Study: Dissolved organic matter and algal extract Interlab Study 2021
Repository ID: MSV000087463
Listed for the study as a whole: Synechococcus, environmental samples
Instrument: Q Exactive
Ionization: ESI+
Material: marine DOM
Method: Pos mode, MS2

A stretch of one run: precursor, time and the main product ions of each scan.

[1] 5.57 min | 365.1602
107.086 : 5651 / 109.065 : 6318 / 157.102 : 8922 / 159.080 : 7004 / 171.117 : 7056 / 185.096 : 5914 / 189.091 : 6466 / 199.112 : 6562 / 215.107 : 6084 / 217.086 : 6206 / 227.107 : 6523 / 241.122 : 6575 / 259.096 : 7614 / 259.133 : 6366 / 273.113 : 7652 / 287.093 : 5904 / 287.126 : 7582 / 288.125 : 5609 / 301.144 : 8813 / 305.104 : 7441 / 305.142 : 6479 / 319.122 : 7332 / 319.157 : 6639 / 329.139 : 6020 / 333.144 : 9686 / 334.128 : 6620 / 347.151 : 10000 / 348.146 : 7563

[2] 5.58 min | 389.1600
70.066 : 9496 / 81.035 : 7644 / 83.050 : 6136 / 86.097 : 5642 / 95.050 : 6495 / 99.045 : 5855 / 105.070 : 8388 / 109.066 : 7821 / 121.066 : 6989 / 131.086 : 6063 / 135.082 : 6214 / 141.055 : 6479 / 147.081 : 6537 / 159.081 : 5861 / 163.076 : 6620 / 187.113 : 5517 / 199.113 : 6781 / 211.113 : 6381 / 227.108 : 6110 / 269.119 : 7384 / 297.114 : 5569 / 311.129 : 6578 / 325.142 : 6069 / 329.144 : 6282 / 343.158 : 10000 / 357.143 : 7577 / 371.154 : 8851 / 372.148 : 6854

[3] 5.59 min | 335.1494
107.086 : 2237 / 109.065 : 2603 / 119.086 : 2603 / 120.058 : 3261 / 157.102 : 2603 / 161.096 : 2268 / 164.070 : 3211 / 171.117 : 2739 / 173.097 : 2603 / 187.075 : 2651 / 187.112 : 3027 / 189.091 : 2340 / 201.091 : 2613 / 201.127 : 2535 / 203.106 : 2341 / 211.112 : 2461 / 215.107 : 2775 / 229.085 : 2976 / 229.121 : 3813 / 257.120 : 2805 / 271.132 : 3062 / 275.092 : 2618 / 275.131 : 2588 / 289.144 : 3327 / 303.133 : 4685 / 317.142 : 4398 / 318.136 : 2319 / 335.154 : 10000

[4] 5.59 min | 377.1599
105.070 : 8384 / 107.086 : 7020 / 119.086 : 5513 / 135.081 : 5660 / 141.091 : 6048 / 157.101 : 5704 / 183.117 : 7402 / 185.096 : 5600 / 197.097 : 5999 / 211.112 : 5325 / 213.092 : 5368 / 215.106 : 5890 / 225.127 : 5549 / 239.107 : 5830 / 243.102 : 7424 / 257.117 : 8073 / 271.134 : 7653 / 285.149 : 7467 / 289.108 : 5841 / 299.129 : 6414 / 313.143 : 9847 / 317.141 : 7609 / 331.157 : 7953 / 332.152 : 5677 / 341.138 : 5699 / 345.142 : 7036 / 359.153 : 10000 / 360.146 : 5562

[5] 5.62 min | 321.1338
105.070 : 4440 / 107.086 : 4973 / 119.086 : 5247 / 145.101 : 5388 / 157.101 : 5368 / 159.080 : 4158 / 159.117 : 4922 / 161.096 : 4111 / 164.070 : 10000 / 171.117 : 4561 / 173.096 : 7175 / 187.075 : 3981 / 187.112 : 6763 / 201.091 : 6293 / 201.127 : 4338 / 215.106 : 8448 / 229.122 : 6191 / 243.101 : 6571 / 247.095 : 4044 / 257.116 : 5842 / 261.114 : 6469 / 262.106 : 4020 / 275.129 : 7661 / 289.117 : 6391 / 290.103 : 4087 / 303.126 : 6215 / 303.161 : 5474 / 304.119 : 4299

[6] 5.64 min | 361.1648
95.050 : 6724 / 95.086 : 5722 / 105.070 : 7211 / 107.086 : 5840 / 119.086 : 6794 / 157.101 : 7222 / 173.096 : 6478 / 183.117 : 6540 / 213.092 : 6536 / 213.127 : 6828 / 227.107 : 7937 / 229.123 : 6389 / 241.123 : 6861 / 255.100 : 6396 / 255.139 : 5818 / 269.118 : 6787 / 273.114 : 6334 / 280.190 : 7152 / 283.134 : 6485 / 297.149 : 7273 / 301.116 : 7373 / 301.142 : 6522 / 315.124 : 10000 / 315.160 : 8666 / 343.121 : 7340 / 343.155 : 9175 / 344.156 : 7443 / 344.187 : 8570

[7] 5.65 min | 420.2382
83.050 : 1010 / 95.050 : 844 / 107.086 : 807 / 121.065 : 831 / 124.076 : 916 / 133.101 : 966 / 143.086 : 846 / 147.081 : 1093 / 149.097 : 813 / 157.102 : 857 / 159.081 : 842 / 183.117 : 869 / 211.112 : 894 / 215.107 : 878 / 227.107 : 1195 / 239.107 : 848 / 255.138 : 809 / 269.119 : 915 / 297.112 : 839 / 297.149 : 815 / 315.124 : 829 / 343.119 : 1266 / 360.147 : 843 / 361.133 : 903 / 375.147 : 1006 / 389.127 : 1188 / 403.137 : 1581 / 420.239 : 10000

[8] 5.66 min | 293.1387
86.097 : 3776 / 105.070 : 3953 / 119.086 : 4770 / 120.081 : 10000 / 131.086 : 4010 / 145.101 : 5904 / 159.081 : 4779 / 159.117 : 4267 / 161.096 : 4387 / 173.096 : 7708 / 177.091 : 4707 / 187.075 : 4461 / 187.112 : 6128 / 191.106 : 4542 / 201.091 : 4488 / 201.128 : 3704 / 205.085 : 4183 / 205.122 : 5063 / 215.106 : 4803 / 219.101 : 4366 / 229.122 : 4150 / 233.114 : 5467 / 234.112 : 4515 / 247.132 : 6029 / 248.128 : 6056 / 262.144 : 4841 / 275.130 : 5913 / 276.124 : 5150

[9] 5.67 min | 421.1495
69.035 : 3993 / 86.097 : 5491 / 95.050 : 3995 / 109.066 : 3909 / 119.086 : 4851 / 121.066 : 5369 / 157.102 : 3978 / 163.076 : 3859 / 167.071 : 3955 / 189.092 : 5339 / 197.097 : 4099 / 199.114 : 3925 / 229.123 : 4451 / 241.123 : 5390 / 255.103 : 5124 / 297.114 : 6169 / 297.150 : 4762 / 311.128 : 3950 / 315.124 : 6215 / 343.120 : 5703 / 357.132 : 6498 / 361.133 : 4013 / 375.145 : 4208 / 389.130 : 4018 / 403.142 : 4780 / 403.183 : 4456 / 404.172 : 4494 / 421.154 : 10000

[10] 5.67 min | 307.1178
109.065 : 3826 / 119.086 : 4189 / 131.086 : 4275 / 145.101 : 5057 / 157.101 : 5229 / 159.081 : 6361 / 159.117 : 4628 / 173.096 : 5938 / 175.112 : 3985 / 187.075 : 5375 / 187.112 : 5878 / 201.091 : 6991 / 201.127 : 4478 / 203.107 : 3798 / 215.107 : 5293 / 219.101 : 4726 / 229.085 : 4825 / 229.122 : 4971 / 243.138 : 3880 / 247.098 : 5105 / 247.134 : 4004 / 261.110 : 5267 / 261.149 : 4733 / 275.138 : 3934 / 289.109 : 5127 / 289.145 : 7061 / 290.140 : 5566 / 307.122 : 10000

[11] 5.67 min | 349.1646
81.071 : 5774 / 119.086 : 6431 / 145.101 : 6356 / 157.101 : 7904 / 159.117 : 5907 / 171.116 : 8377 / 173.096 : 6644 / 175.075 : 5878 / 187.112 : 7398 / 199.112 : 5616 / 201.091 : 6995 / 211.112 : 5564 / 213.127 : 6575 / 215.107 : 9085 / 227.107 : 5581 / 229.122 : 9614 / 243.101 : 8728 / 243.137 : 9695 / 257.117 : 10000 / 271.095 : 6880 / 285.113 : 6534 / 285.149 : 7904 / 289.110 : 8037 / 303.125 : 9240 / 303.156 : 9252 / 331.120 : 6120 / 331.157 : 8227 / 332.152 : 5521

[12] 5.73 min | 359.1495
81.071 : 4650 / 86.097 : 3720 / 93.071 : 4223 / 95.086 : 3629 / 99.044 : 4380 / 102.056 : 3986 / 105.070 : 4117 / 107.086 : 5445 / 109.065 : 4132 / 114.067 : 4519 / 119.086 : 3931 / 121.066 : 3441 / 135.080 : 5780 / 136.076 : 7006 / 159.081 : 3443 / 161.096 : 4442 / 163.076 : 3600 / 171.116 : 4055 / 194.082 : 3386 / 210.160 : 10000 / 225.092 : 4128 / 253.124 : 3957 / 271.134 : 3539 / 281.119 : 3594 / 299.131 : 4267 / 313.145 : 5930 / 341.141 : 4387 / 341.255 : 5270

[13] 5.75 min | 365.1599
107.086 : 6485 / 119.086 : 5144 / 123.081 : 5152 / 145.101 : 5338 / 159.080 : 5427 / 159.117 : 5207 / 171.117 : 5825 / 173.096 : 7119 / 189.091 : 5766 / 201.091 : 6121 / 203.107 : 6223 / 215.107 : 5774 / 217.121 : 6438 / 227.106 : 5914 / 241.122 : 6514 / 259.096 : 6519 / 259.133 : 7331 / 287.129 : 8367 / 301.143 : 8439 / 305.141 : 7276 / 319.118 : 5186 / 319.155 : 10000 / 320.150 : 5537 / 329.138 : 6383 / 333.147 : 6223 / 347.152 : 9365 / 347.233 : 7618 / 348.146 : 8287

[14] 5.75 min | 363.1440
83.050 : 4712 / 93.070 : 5525 / 95.050 : 4897 / 107.086 : 5372 / 119.086 : 4675 / 121.065 : 4647 / 145.102 : 4734 / 157.102 : 6925 / 171.117 : 4816 / 183.117 : 5938 / 187.112 : 5159 / 201.091 : 5206 / 211.112 : 6531 / 215.106 : 6156 / 229.122 : 9869 / 239.106 : 5103 / 243.100 : 5212 / 257.118 : 8956 / 271.133 : 8281 / 285.113 : 6650 / 289.147 : 5306 / 299.128 : 6700 / 299.165 : 4931 / 303.126 : 7925 / 317.139 : 9925 / 331.125 : 9481 / 345.134 : 10000 / 345.175 : 5553

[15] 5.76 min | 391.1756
83.050 : 3211 / 86.097 : 5564 / 107.086 : 3280 / 119.086 : 4115 / 121.065 : 3842 / 199.112 : 3139 / 201.091 : 3146 / 211.112 : 3633 / 225.091 : 3686 / 227.107 : 3131 / 229.123 : 3454 / 239.106 : 3435 / 243.102 : 3277 / 243.137 : 3318 / 285.112 : 5295 / 285.149 : 3497 / 299.129 : 3811 / 313.109 : 3323 / 313.146 : 4212 / 327.120 : 3155 / 327.160 : 3452 / 331.158 : 3191 / 345.134 : 3708 / 345.172 : 4283 / 359.159 : 10000 / 373.127 : 4473 / 373.170 : 6725 / 374.161 : 3758

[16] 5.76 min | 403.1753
69.034 : 7127 / 83.050 : 9250 / 93.071 : 5833 / 95.050 : 7537 / 105.070 : 6465 / 107.086 : 8535 / 109.065 : 8330 / 111.045 : 6181 / 119.086 : 7380 / 121.065 : 6460 / 123.081 : 6421 / 125.060 : 7071 / 129.070 : 5645 / 131.086 : 6713 / 133.101 : 6569 / 147.081 : 6003 / 157.101 : 7350 / 159.081 : 6447 / 175.076 : 6966 / 213.091 : 6286 / 225.128 : 6504 / 251.107 : 6604 / 253.122 : 6757 / 255.138 : 5728 / 297.148 : 6295 / 339.159 : 6962 / 343.123 : 8514 / 385.172 : 10000

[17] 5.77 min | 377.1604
81.071 : 3549 / 93.070 : 3286 / 95.086 : 3646 / 99.045 : 4029 / 131.086 : 3748 / 157.102 : 3999 / 171.117 : 3815 / 183.117 : 3296 / 187.111 : 3676 / 197.096 : 4324 / 201.092 : 3244 / 211.112 : 4188 / 215.107 : 3830 / 219.114 : 10000 / 229.123 : 4138 / 239.108 : 3246 / 241.123 : 3646 / 243.138 : 4103 / 267.138 : 3785 / 271.133 : 3952 / 285.149 : 3840 / 313.144 : 7104 / 317.141 : 4925 / 331.118 : 3400 / 331.155 : 5802 / 341.137 : 3569 / 345.139 : 3313 / 359.151 : 5961

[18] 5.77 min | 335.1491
120.058 : 3042 / 143.086 : 2334 / 145.101 : 2332 / 157.101 : 2927 / 159.081 : 2642 / 164.071 : 2205 / 171.117 : 2343 / 173.096 : 3462 / 187.076 : 2281 / 187.112 : 3232 / 201.091 : 4016 / 201.127 : 2646 / 211.112 : 2258 / 215.107 : 4084 / 229.086 : 2585 / 229.122 : 4568 / 243.101 : 3157 / 243.137 : 2834 / 257.116 : 3010 / 271.133 : 3059 / 275.096 : 2213 / 275.130 : 3267 / 289.144 : 4712 / 299.130 : 2715 / 303.132 : 3354 / 317.140 : 5703 / 318.135 : 2211 / 335.154 : 10000

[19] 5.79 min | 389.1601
70.066 : 6721 / 83.050 : 6006 / 93.070 : 6481 / 107.086 : 8126 / 109.066 : 7785 / 123.081 : 5766 / 125.060 : 5890 / 135.080 : 6547 / 147.081 : 6017 / 171.117 : 6427 / 173.097 : 6754 / 175.076 : 6100 / 185.096 : 6020 / 189.091 : 5861 / 195.118 : 5948 / 201.092 : 6046 / 227.107 : 7211 / 241.123 : 7338 / 255.138 : 7306 / 269.119 : 6380 / 283.133 : 6107 / 297.150 : 5853 / 301.146 : 5788 / 311.129 : 6216 / 329.142 : 5999 / 343.119 : 6765 / 343.156 : 10000 / 371.156 : 8301

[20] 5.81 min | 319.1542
113.060 : 4021 / 145.101 : 3835 / 147.081 : 3932 / 157.101 : 6329 / 164.070 : 4161 / 171.081 : 3829 / 171.117 : 4867 / 173.097 : 4837 / 185.096 : 6145 / 185.132 : 4386 / 187.112 : 3929 / 196.133 : 7942 / 199.112 : 7088 / 213.091 : 5587 / 213.128 : 5970 / 227.107 : 3835 / 227.143 : 4176 / 231.101 : 5528 / 245.115 : 4917 / 245.154 : 3923 / 255.139 : 4745 / 259.100 : 5448 / 259.135 : 5854 / 273.114 : 5294 / 273.150 : 10000 / 301.111 : 4193 / 301.146 : 7539 / 302.142 : 5133

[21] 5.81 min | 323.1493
59.050 : 10000 / 107.086 : 4645 / 109.065 : 4662 / 119.086 : 5097 / 133.101 : 4537 / 145.101 : 5657 / 147.080 : 5153 / 159.081 : 4871 / 159.116 : 5093 / 161.096 : 5612 / 171.117 : 4887 / 173.096 : 6060 / 175.076 : 4517 / 175.111 : 5419 / 189.091 : 6894 / 199.111 : 4738 / 203.106 : 6773 / 217.085 : 7377 / 217.122 : 7337 / 231.136 : 4537 / 245.080 : 4569 / 245.117 : 7542 / 259.134 : 6559 / 277.142 : 5685 / 291.134 : 8054 / 292.119 : 6096 / 305.140 : 6628 / 306.135 : 5770

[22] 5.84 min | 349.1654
107.086 : 2886 / 143.086 : 2759 / 145.101 : 3044 / 157.101 : 3137 / 159.080 : 2693 / 171.117 : 3379 / 187.112 : 2842 / 201.091 : 3274 / 215.107 : 4485 / 225.127 : 2690 / 229.085 : 3098 / 229.122 : 3708 / 243.100 : 4050 / 243.138 : 3274 / 257.117 : 3330 / 261.111 : 2710 / 271.096 : 3003 / 271.132 : 3372 / 285.113 : 2925 / 285.149 : 3362 / 289.109 : 3518 / 289.145 : 3257 / 303.123 : 3330 / 303.159 : 4653 / 317.111 : 2891 / 331.119 : 3416 / 331.155 : 5796 / 349.170 : 10000

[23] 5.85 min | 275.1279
105.070 : 3245 / 119.086 : 3310 / 131.086 : 4255 / 138.055 : 8723 / 138.091 : 6551 / 143.086 : 3920 / 145.101 : 4251 / 150.091 : 5794 / 157.101 : 4926 / 159.080 : 5053 / 159.117 : 4828 / 169.101 : 4554 / 171.116 : 4583 / 173.096 : 6682 / 183.117 : 3597 / 185.133 : 3590 / 187.075 : 4321 / 187.112 : 7492 / 201.091 : 5528 / 201.127 : 4832 / 211.112 : 3202 / 215.070 : 5164 / 215.106 : 10000 / 229.086 : 3588 / 229.122 : 9476 / 230.117 : 4106 / 257.115 : 4783 / 258.113 : 7696

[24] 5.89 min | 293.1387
105.070 : 4570 / 119.086 : 4166 / 131.086 : 3253 / 133.101 : 3100 / 145.101 : 5307 / 147.080 : 3075 / 159.081 : 4674 / 159.117 : 4202 / 161.096 : 3834 / 173.096 : 5748 / 187.076 : 3376 / 187.112 : 6646 / 189.091 : 3262 / 191.069 : 3089 / 191.107 : 3624 / 201.128 : 3379 / 205.122 : 4927 / 215.107 : 5195 / 219.100 : 3708 / 229.122 : 5714 / 233.079 : 3574 / 233.115 : 5513 / 247.095 : 3122 / 247.134 : 5271 / 248.129 : 4657 / 275.129 : 5737 / 276.124 : 6205 / 293.142 : 10000

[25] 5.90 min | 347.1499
83.050 : 2311 / 107.086 : 2587 / 109.065 : 2602 / 119.086 : 3125 / 145.101 : 2562 / 157.101 : 3101 / 159.080 : 2776 / 161.096 : 2240 / 171.117 : 2473 / 173.096 : 2424 / 185.132 : 2224 / 199.112 : 2869 / 213.091 : 2731 / 213.127 : 2651 / 215.106 : 2177 / 227.106 : 3888 / 227.142 : 2269 / 241.122 : 4822 / 255.138 : 3517 / 269.118 : 2676 / 273.148 : 2258 / 283.133 : 2785 / 287.130 : 3794 / 301.108 : 2151 / 301.144 : 4840 / 329.140 : 3497 / 329.177 : 2445 / 347.153 : 10000

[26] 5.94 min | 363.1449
69.071 : 4295 / 105.070 : 3462 / 107.086 : 3235 / 119.086 : 3212 / 135.080 : 2997 / 157.101 : 3043 / 171.117 : 3514 / 173.096 : 3587 / 185.132 : 3031 / 187.112 : 3624 / 199.112 : 3640 / 201.090 : 3352 / 213.127 : 3384 / 215.107 : 5018 / 229.120 : 4064 / 243.139 : 2946 / 257.118 : 4771 / 271.134 : 4636 / 285.113 : 2962 / 298.202 : 6561 / 299.129 : 4288 / 299.202 : 3805 / 303.127 : 5183 / 317.140 : 6305 / 331.128 : 6021 / 345.133 : 5064 / 345.171 : 3805 / 363.148 : 10000

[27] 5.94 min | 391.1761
72.082 : 4856 / 83.050 : 4882 / 86.097 : 6139 / 107.086 : 5498 / 109.065 : 4695 / 119.086 : 4436 / 120.081 : 10000 / 121.065 : 4781 / 149.024 : 4896 / 173.096 : 5152 / 199.112 : 4543 / 211.112 : 4658 / 225.127 : 5486 / 229.122 : 4617 / 241.122 : 6087 / 243.103 : 4709 / 271.098 : 4525 / 271.134 : 4738 / 285.112 : 7209 / 285.149 : 4643 / 299.128 : 5003 / 313.144 : 4919 / 327.159 : 4330 / 345.134 : 4686 / 345.170 : 4885 / 359.158 : 4370 / 373.169 : 6565 / 374.162 : 4554

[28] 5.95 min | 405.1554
83.050 : 2671 / 93.071 : 2637 / 95.050 : 3074 / 105.070 : 2510 / 107.086 : 2759 / 109.065 : 2961 / 119.086 : 3323 / 133.101 : 2788 / 145.101 : 2827 / 147.081 : 2490 / 157.101 : 2795 / 173.096 : 2341 / 187.112 : 2252 / 201.091 : 2832 / 211.112 : 2637 / 253.123 : 2761 / 285.114 : 2369 / 299.129 : 2859 / 313.144 : 2637 / 327.124 : 3623 / 327.161 : 2617 / 341.139 : 3032 / 345.136 : 2854 / 359.147 : 3284 / 373.134 : 2690 / 387.143 : 3591 / 387.188 : 2454 / 405.153 : 10000

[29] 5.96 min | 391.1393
83.050 : 5008 / 86.097 : 3613 / 107.086 : 3844 / 109.065 : 5029 / 113.060 : 4328 / 119.086 : 3846 / 120.081 : 6361 / 135.080 : 3768 / 145.101 : 3658 / 157.101 : 4066 / 173.097 : 4336 / 197.097 : 4225 / 199.112 : 3680 / 225.128 : 3725 / 239.108 : 3713 / 241.123 : 3900 / 271.134 : 4201 / 285.113 : 6430 / 285.149 : 4439 / 299.130 : 4209 / 313.108 : 4598 / 327.158 : 4299 / 331.121 : 3969 / 345.171 : 4414 / 359.158 : 4074 / 373.169 : 5947 / 374.162 : 3654 / 391.134 : 10000

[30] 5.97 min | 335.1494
83.050 : 2625 / 105.070 : 2401 / 119.086 : 2354 / 123.081 : 2424 / 145.102 : 2869 / 147.081 : 2559 / 157.101 : 2898 / 159.117 : 2988 / 171.117 : 2642 / 173.096 : 3035 / 185.097 : 2340 / 187.076 : 2998 / 187.112 : 3650 / 197.097 : 2524 / 201.091 : 3555 / 211.113 : 2898 / 215.106 : 3638 / 229.085 : 3328 / 229.122 : 4475 / 243.101 : 3193 / 243.138 : 3550 / 257.118 : 4431 / 271.133 : 5015 / 275.130 : 3826 / 289.144 : 5566 / 303.130 : 3147 / 317.140 : 5112 / 335.154 : 10000

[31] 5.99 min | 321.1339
119.086 : 3225 / 131.086 : 2688 / 133.102 : 2495 / 145.101 : 2751 / 157.101 : 2649 / 159.081 : 2834 / 159.117 : 3062 / 161.096 : 2563 / 164.071 : 3416 / 171.117 : 3196 / 173.097 : 4250 / 187.112 : 2974 / 201.091 : 3794 / 201.127 : 2700 / 215.107 : 5220 / 229.122 : 3699 / 233.116 : 2568 / 243.100 : 3479 / 247.094 : 2676 / 257.117 : 3782 / 257.154 : 2966 / 261.114 : 3745 / 275.129 : 5464 / 289.081 : 2568 / 289.115 : 3347 / 303.125 : 4277 / 303.155 : 3450 / 321.137 : 10000

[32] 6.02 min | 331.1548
69.071 : 3307 / 83.050 : 3251 / 93.071 : 3328 / 95.086 : 3522 / 107.086 : 3541 / 109.065 : 4089 / 119.086 : 3316 / 157.101 : 4547 / 159.081 : 3655 / 171.117 : 4273 / 173.096 : 3242 / 183.116 : 3645 / 185.096 : 3633 / 187.111 : 3990 / 197.097 : 3870 / 211.113 : 4387 / 225.128 : 5200 / 239.144 : 3353 / 243.101 : 3531 / 243.138 : 4467 / 257.117 : 4390 / 257.153 : 3211 / 271.098 : 3528 / 271.134 : 5511 / 285.113 : 3482 / 285.149 : 7408 / 299.102 : 10000 / 313.145 : 4689

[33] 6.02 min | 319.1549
119.086 : 2349 / 143.086 : 2302 / 145.101 : 2260 / 157.101 : 2886 / 159.117 : 2072 / 164.071 : 2522 / 169.101 : 2051 / 171.116 : 2839 / 173.096 : 2136 / 185.096 : 3035 / 187.112 : 2196 / 199.111 : 2915 / 213.091 : 2375 / 213.127 : 3652 / 215.107 : 2227 / 227.106 : 2479 / 227.143 : 2100 / 231.101 : 2192 / 241.126 : 2179 / 255.139 : 3013 / 259.099 : 2336 / 259.131 : 2949 / 273.114 : 2874 / 273.147 : 3933 / 287.136 : 2556 / 301.144 : 3850 / 302.141 : 2043 / 319.159 : 10000

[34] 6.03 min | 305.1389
93.071 : 5441 / 109.065 : 4809 / 119.086 : 5300 / 143.086 : 5760 / 145.101 : 5619 / 157.101 : 7420 / 161.096 : 4770 / 171.080 : 5277 / 171.117 : 8997 / 173.096 : 5713 / 182.118 : 7342 / 185.096 : 6726 / 185.133 : 5906 / 189.091 : 5452 / 199.112 : 8329 / 203.106 : 5655 / 213.091 : 5311 / 213.128 : 4927 / 217.121 : 7530 / 227.107 : 7650 / 231.100 : 6078 / 241.122 : 4681 / 245.119 : 7666 / 259.133 : 10000 / 273.121 : 7055 / 287.129 : 8507 / 287.165 : 5099 / 288.124 : 4903

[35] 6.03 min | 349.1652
119.086 : 5412 / 133.101 : 5062 / 159.081 : 5821 / 159.117 : 4884 / 173.096 : 6172 / 185.096 : 5069 / 187.076 : 4950 / 187.112 : 5274 / 201.091 : 6010 / 215.106 : 5987 / 225.129 : 4907 / 229.086 : 7217 / 229.122 : 7833 / 243.100 : 6658 / 243.138 : 6523 / 257.117 : 5998 / 257.153 : 6476 / 271.098 : 5544 / 271.130 : 6588 / 285.115 : 5721 / 285.150 : 6665 / 289.109 : 9329 / 289.147 : 5648 / 303.130 : 6230 / 303.161 : 6110 / 317.110 : 5031 / 331.119 : 4815 / 331.157 : 10000

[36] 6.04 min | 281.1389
69.034 : 3840 / 107.086 : 3921 / 119.086 : 5080 / 121.065 : 3575 / 121.102 : 4363 / 123.081 : 4144 / 133.101 : 4869 / 147.080 : 5227 / 151.076 : 4721 / 161.060 : 3840 / 161.096 : 5717 / 175.075 : 5366 / 175.111 : 6111 / 179.070 : 6760 / 189.091 : 4236 / 197.081 : 3889 / 203.070 : 3873 / 203.106 : 6572 / 207.100 : 3881 / 217.122 : 6326 / 221.080 : 3758 / 221.115 : 6489 / 222.113 : 4407 / 235.132 : 6509 / 248.091 : 3599 / 250.107 : 4697 / 263.130 : 6023 / 281.143 : 10000

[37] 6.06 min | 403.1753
79.055 : 4923 / 81.071 : 6312 / 91.055 : 5829 / 93.071 : 6359 / 95.050 : 5868 / 95.086 : 4650 / 97.066 : 5244 / 105.071 : 5556 / 107.086 : 5543 / 109.065 : 6756 / 119.086 : 5594 / 121.101 : 5252 / 131.086 : 5692 / 133.101 : 7256 / 135.080 : 6457 / 137.060 : 5124 / 147.081 : 6162 / 159.080 : 4645 / 185.097 : 5115 / 201.091 : 4889 / 211.113 : 6731 / 227.107 : 5483 / 241.123 : 5346 / 255.139 : 5415 / 269.118 : 6167 / 297.113 : 5449 / 357.171 : 6581 / 385.171 : 10000

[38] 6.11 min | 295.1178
83.050 : 3958 / 105.071 : 5239 / 107.086 : 4578 / 109.065 : 3787 / 119.086 : 5327 / 123.081 : 3665 / 133.101 : 3979 / 138.092 : 10000 / 145.101 : 5068 / 147.081 : 4497 / 147.117 : 3650 / 161.096 : 6191 / 175.076 : 7222 / 175.112 : 4688 / 189.092 : 6899 / 189.127 : 3521 / 203.107 : 5781 / 217.086 : 6396 / 217.121 : 5229 / 231.101 : 4929 / 231.138 : 3901 / 235.095 : 6611 / 249.110 : 4368 / 264.123 : 3523 / 276.124 : 6099 / 277.104 : 4644 / 277.146 : 4407 / 295.117 : 6157

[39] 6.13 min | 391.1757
105.070 : 4981 / 109.065 : 4912 / 149.023 : 6672 / 157.102 : 4253 / 163.076 : 4349 / 173.096 : 5409 / 189.091 : 4388 / 211.112 : 4209 / 213.091 : 4355 / 215.107 : 4341 / 227.106 : 5379 / 239.106 : 4476 / 241.122 : 4981 / 243.102 : 4533 / 253.122 : 4242 / 257.121 : 7002 / 267.138 : 4904 / 271.134 : 4610 / 285.149 : 5920 / 295.131 : 4393 / 299.129 : 4725 / 313.145 : 4484 / 327.159 : 4629 / 331.118 : 4574 / 345.134 : 5524 / 360.146 : 4272 / 373.170 : 10000 / 374.163 : 4385

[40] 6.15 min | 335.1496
81.071 : 2791 / 109.065 : 2791 / 119.086 : 2798 / 143.086 : 3105 / 145.101 : 3037 / 147.081 : 2786 / 157.100 : 2888 / 161.096 : 3306 / 173.097 : 3015 / 175.112 : 2549 / 187.112 : 3452 / 189.091 : 2480 / 201.090 : 2834 / 201.128 : 2576 / 215.107 : 4045 / 229.122 : 5278 / 243.101 : 3401 / 243.137 : 3953 / 257.118 : 4851 / 271.133 : 4094 / 275.130 : 3613 / 289.144 : 4963 / 303.130 : 3333 / 304.118 : 2673 / 317.140 : 5396 / 317.176 : 2903 / 318.172 : 2703 / 335.154 : 10000

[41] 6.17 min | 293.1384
70.066 : 3630 / 91.055 : 3499 / 119.086 : 6440 / 131.086 : 3059 / 133.101 : 2900 / 145.101 : 4033 / 159.081 : 3625 / 159.117 : 4312 / 161.096 : 3057 / 163.075 : 4355 / 173.096 : 5210 / 187.076 : 3201 / 187.112 : 5322 / 189.091 : 2883 / 191.107 : 3210 / 201.091 : 3918 / 205.122 : 3730 / 215.106 : 5186 / 219.100 : 2961 / 219.137 : 3574 / 229.123 : 3269 / 233.078 : 3486 / 233.115 : 5117 / 234.113 : 2905 / 247.133 : 5127 / 275.129 : 5410 / 276.124 : 5273 / 293.141 : 10000

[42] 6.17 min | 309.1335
59.050 : 4011 / 83.050 : 4388 / 119.086 : 4014 / 147.080 : 5323 / 150.091 : 5890 / 157.101 : 4546 / 159.081 : 4298 / 159.117 : 4059 / 161.096 : 5054 / 175.076 : 4483 / 175.112 : 4764 / 177.091 : 4367 / 187.112 : 4113 / 189.091 : 7455 / 203.107 : 8166 / 217.122 : 6374 / 231.101 : 7240 / 245.116 : 5675 / 246.112 : 5057 / 249.110 : 4943 / 258.112 : 10000 / 263.127 : 5866 / 273.112 : 4253 / 276.123 : 5544 / 278.107 : 4833 / 278.137 : 6054 / 291.123 : 5648 / 309.131 : 7025

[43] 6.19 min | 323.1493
107.086 : 4500 / 109.065 : 3870 / 119.086 : 5312 / 133.101 : 4475 / 145.101 : 4211 / 147.081 : 3772 / 157.101 : 4102 / 159.080 : 4431 / 159.117 : 3635 / 171.117 : 3813 / 173.096 : 3633 / 175.075 : 3748 / 175.112 : 4082 / 189.091 : 4961 / 199.112 : 3694 / 203.070 : 3887 / 203.107 : 4988 / 217.086 : 4260 / 217.121 : 5615 / 245.116 : 6021 / 259.133 : 5059 / 263.127 : 3665 / 264.124 : 6040 / 277.145 : 5928 / 291.129 : 3638 / 305.140 : 6504 / 306.135 : 4512 / 323.153 : 10000

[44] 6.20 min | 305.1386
107.086 : 2384 / 109.065 : 2390 / 143.086 : 3120 / 145.101 : 3483 / 157.101 : 4124 / 159.117 : 3160 / 161.096 : 2462 / 171.117 : 3912 / 173.096 : 2621 / 175.112 : 2493 / 182.118 : 2559 / 185.096 : 4046 / 185.133 : 2586 / 189.091 : 2486 / 199.112 : 5332 / 203.106 : 2847 / 213.091 : 2506 / 213.128 : 2793 / 217.121 : 4032 / 227.106 : 3622 / 231.100 : 2803 / 231.137 : 2790 / 245.115 : 5410 / 259.132 : 5310 / 273.120 : 2691 / 287.128 : 4230 / 287.164 : 2822 / 305.142 : 10000

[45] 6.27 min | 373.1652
81.071 : 3682 / 83.050 : 5180 / 93.071 : 4427 / 95.050 : 4054 / 95.086 : 4101 / 97.066 : 3672 / 99.045 : 4139 / 107.086 : 5032 / 109.065 : 4696 / 111.045 : 3442 / 119.086 : 4107 / 121.102 : 3389 / 123.081 : 4439 / 135.081 : 3429 / 145.101 : 3728 / 157.102 : 3444 / 173.096 : 4283 / 189.092 : 3848 / 201.091 : 3556 / 211.112 : 3836 / 217.086 : 3415 / 225.126 : 4371 / 227.107 : 3600 / 267.138 : 3706 / 313.146 : 4788 / 327.160 : 5441 / 355.152 : 4101 / 373.169 : 10000

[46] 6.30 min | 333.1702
81.071 : 2988 / 83.050 : 2997 / 119.086 : 3063 / 145.101 : 3229 / 157.101 : 4862 / 171.116 : 3956 / 173.096 : 3260 / 183.117 : 3300 / 185.096 : 3668 / 187.112 : 3016 / 199.112 : 4460 / 201.091 : 2907 / 213.091 : 4454 / 213.128 : 3105 / 227.107 : 5028 / 231.101 : 3692 / 241.122 : 4190 / 245.116 : 4039 / 259.134 : 4104 / 269.154 : 3386 / 273.115 : 5117 / 273.147 : 3656 / 287.132 : 4785 / 287.162 : 5114 / 301.116 : 3732 / 315.129 : 4610 / 315.159 : 5049 / 333.174 : 10000

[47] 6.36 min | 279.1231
105.070 : 4026 / 107.086 : 3823 / 119.086 : 3982 / 131.086 : 3718 / 133.101 : 3420 / 135.081 : 3403 / 145.101 : 6016 / 147.117 : 3420 / 149.023 : 5283 / 159.081 : 5762 / 159.117 : 4717 / 173.096 : 8174 / 175.112 : 3479 / 176.107 : 5591 / 177.091 : 4529 / 187.112 : 4019 / 191.107 : 4998 / 201.091 : 5376 / 205.086 : 4336 / 205.122 : 3435 / 215.107 : 4248 / 219.101 : 9004 / 219.137 : 4097 / 233.116 : 7236 / 234.113 : 3684 / 261.111 : 4126 / 261.148 : 3889 / 279.126 : 10000

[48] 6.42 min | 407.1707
86.097 : 8062 / 93.071 : 4438 / 105.070 : 4009 / 107.086 : 4961 / 109.065 : 4094 / 119.086 : 4832 / 120.081 : 8252 / 121.102 : 4302 / 145.102 : 4714 / 147.081 : 5078 / 199.112 : 4363 / 227.107 : 4863 / 229.123 : 4158 / 241.122 : 6206 / 255.102 : 4348 / 255.138 : 4683 / 269.117 : 4338 / 283.133 : 6895 / 301.143 : 5049 / 311.128 : 4023 / 315.159 : 4019 / 329.139 : 8428 / 343.154 : 4351 / 347.151 : 4219 / 361.164 : 4585 / 389.159 : 6299 / 389.275 : 4905 / 407.169 : 10000

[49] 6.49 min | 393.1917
69.071 : 6525 / 83.050 : 7178 / 93.071 : 6174 / 105.070 : 5962 / 109.065 : 6871 / 119.086 : 6905 / 123.081 : 6029 / 133.102 : 5675 / 145.101 : 6185 / 157.101 : 6191 / 171.117 : 6336 / 173.096 : 5756 / 199.112 : 6358 / 215.107 : 6598 / 227.107 : 8160 / 241.123 : 7407 / 269.118 : 7250 / 273.113 : 6247 / 287.129 : 6665 / 301.145 : 5689 / 315.123 : 10000 / 315.160 : 5717 / 329.139 : 6726 / 333.135 : 6085 / 347.150 : 6291 / 361.129 : 6548 / 375.140 : 8667 / 375.187 : 5745

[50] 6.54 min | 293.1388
105.070 : 2529 / 107.086 : 2615 / 119.086 : 3435 / 133.101 : 3577 / 145.101 : 4333 / 159.081 : 4287 / 159.117 : 3892 / 161.096 : 3105 / 163.075 : 2520 / 173.096 : 5518 / 187.076 : 3181 / 187.112 : 5845 / 191.071 : 2678 / 191.107 : 3159 / 201.091 : 3726 / 205.086 : 2708 / 205.122 : 3623 / 215.106 : 4783 / 219.101 : 2998 / 229.122 : 3547 / 233.079 : 2922 / 233.116 : 5845 / 247.132 : 5918 / 257.127 : 3411 / 262.108 : 2561 / 275.129 : 5366 / 276.125 : 2646 / 293.142 : 10000

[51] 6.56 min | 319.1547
107.086 : 2367 / 119.086 : 2413 / 143.085 : 2277 / 145.102 : 2506 / 157.101 : 3271 / 159.081 : 2374 / 159.117 : 2462 / 161.096 : 2352 / 171.117 : 3215 / 173.096 : 2568 / 185.096 : 2327 / 185.133 : 3186 / 187.112 : 2264 / 199.075 : 2340 / 199.112 : 3871 / 203.107 : 2366 / 213.092 : 3171 / 213.127 : 3836 / 227.107 : 3100 / 231.137 : 3050 / 241.123 : 2831 / 245.116 : 2516 / 255.139 : 3100 / 259.095 : 2533 / 259.134 : 4554 / 273.149 : 4651 / 301.144 : 4867 / 319.156 : 10000
